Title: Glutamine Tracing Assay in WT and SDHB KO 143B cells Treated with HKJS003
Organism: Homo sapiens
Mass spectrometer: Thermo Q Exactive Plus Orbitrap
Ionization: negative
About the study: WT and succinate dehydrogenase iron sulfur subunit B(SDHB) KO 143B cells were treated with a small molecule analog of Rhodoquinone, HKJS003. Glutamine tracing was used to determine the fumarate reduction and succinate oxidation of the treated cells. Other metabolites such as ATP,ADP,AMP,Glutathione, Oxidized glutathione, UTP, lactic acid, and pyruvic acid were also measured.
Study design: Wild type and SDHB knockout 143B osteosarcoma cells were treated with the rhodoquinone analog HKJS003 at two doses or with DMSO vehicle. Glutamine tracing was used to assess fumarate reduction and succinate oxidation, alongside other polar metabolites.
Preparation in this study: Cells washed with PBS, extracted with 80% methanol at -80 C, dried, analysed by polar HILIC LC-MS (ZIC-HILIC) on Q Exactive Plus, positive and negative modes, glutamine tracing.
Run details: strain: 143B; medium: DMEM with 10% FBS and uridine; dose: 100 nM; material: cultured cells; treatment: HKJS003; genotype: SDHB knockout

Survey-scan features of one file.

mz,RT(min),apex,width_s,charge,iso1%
349.993,9.35,5.7e4,10,-,-
233.078,9.37,2.8e5,10,-,-
244.084,9.37,7.8e4,14,-,-
115.029,9.37,7.4e4,12,-,-
147.055,9.37,7.3e4,10,-,-
197.083,9.37,6.5e4,13,-,-
172.142,9.37,6.3e4,37,-,-
220.084,9.37,6.3e4,10,-,-
268.096,9.37,5.7e4,12,-,-
249.956,9.37,5.4e4,10,-,-
297.107,9.40,2.6e5,7,1,16
119.060,9.40,1.6e5,33,-,-
172.012,9.40,1.4e5,10,-,-
89.013,9.40,1.4e5,23,-,-
213.078,9.40,1.0e5,19,-,-
267.100,9.40,1.0e5,13,-,-
279.139,9.40,8.9e4,9,-,-
138.979,9.40,8.7e4,10,-,-
171.040,9.40,8.4e4,10,-,-
180.077,9.40,7.0e4,20,-,-
201.089,9.40,6.3e4,12,-,-
189.041,9.40,6.1e4,12,-,-
135.039,9.40,6.1e4,14,-,-
174.041,9.40,6.0e4,13,-,-
180.066,9.40,5.9e4,13,-,-
125.023,9.40,5.6e4,12,-,-
281.139,9.40,1.4e5,9,-,-
262.131,9.40,1.2e5,9,-,-
137.026,9.42,5.0e5,6,-,-
129.091,9.42,5.0e5,110,-,-
210.078,9.42,2.6e5,32,-,-
257.115,9.42,2.6e5,9,-,-
260.089,9.42,2.4e5,8,1,5
229.083,9.42,2.3e5,11,-,-
212.094,9.42,2.0e5,33,-,-
172.957,9.42,1.6e5,9,-,-
302.124,9.42,1.2e5,8,-,-
117.020,9.42,1.1e5,7,-,-
278.135,9.42,1.1e5,6,-,-
137.046,9.42,1.0e5,10,-,-
238.095,9.42,9.7e4,9,-,-
231.027,9.42,9.3e4,12,-,-
115.050,9.42,8.5e4,9,-,-
217.073,9.42,8.4e4,14,-,-
239.092,9.42,8.0e4,7,-,-
215.093,9.42,7.9e4,16,-,-
117.045,9.42,7.3e4,19,-,-
104.024,9.42,7.2e4,6,-,-
134.894,9.42,7.2e4,12,-,-
218.068,9.42,6.5e4,16,-,-
153.030,9.42,6.3e4,16,-,-
112.998,9.42,6.0e4,10,-,-
153.066,9.42,5.4e4,13,-,-
505.145,9.43,7.1e4,9,1,24
333.075,9.43,5.5e4,10,-,-
194.905,9.45,4.2e5,7,-,-
219.062,9.45,3.0e5,7,-,-
306.990,9.45,1.2e5,12,-,-
167.996,9.45,1.1e5,9,-,-
202.119,9.45,9.6e4,7,-,-
94.992,9.45,8.2e4,20,-,-
193.035,9.45,7.8e4,9,-,-
222.072,9.45,6.9e4,4,-,-
236.988,9.45,6.8e4,3,-,-
155.107,9.45,6.3e4,12,-,-
195.033,9.45,6.1e4,12,-,-
117.928,9.45,6.0e4,12,-,-
246.073,9.45,5.6e4,7,-,-
272.884,9.45,5.9e4,6,-,-
348.971,9.45,5.6e4,7,-,-
135.019,9.47,4.2e5,6,-,-
328.937,9.47,2.2e5,4,-,-
261.029,9.47,1.1e5,9,-,-
268.916,9.47,1.1e5,4,-,-
399.010,9.47,2.0e5,4,-,-
459.032,9.47,2.0e5,4,-,-
373.102,9.47,1.6e5,4,-,-
541.189,9.47,1.3e5,4,-,-
378.119,9.47,9.5e4,6,-,-
386.956,9.47,7.3e4,4,-,-
274.873,9.47,5.8e4,4,-,-
119.016,9.49,4.8e5,6,-,-
182.996,9.49,2.4e5,37,-,-
314.880,9.49,1.3e5,4,-,-
170.996,9.49,1.3e5,24,-,-
555.204,9.49,1.1e5,4,-,-
336.887,9.49,8.9e4,4,-,-
569.220,9.49,7.5e4,4,-,-
489.042,9.49,6.8e4,6,-,-
105.018,9.49,5.4e4,6,-,-
356.862,9.49,5.4e4,6,-,-
475.990,9.50,8.8e4,16,-,-
454.839,9.50,7.5e4,4,-,-
434.865,9.50,6.8e4,7,-,-
394.847,9.50,5.4e4,9,-,-
236.903,9.52,3.6e5,29,-,-
313.165,9.52,9.7e4,46,1,12
236.096,9.52,9.1e4,45,-,-
103.002,9.52,8.5e4,10,-,-
409.146,9.52,4.8e5,39,1,26
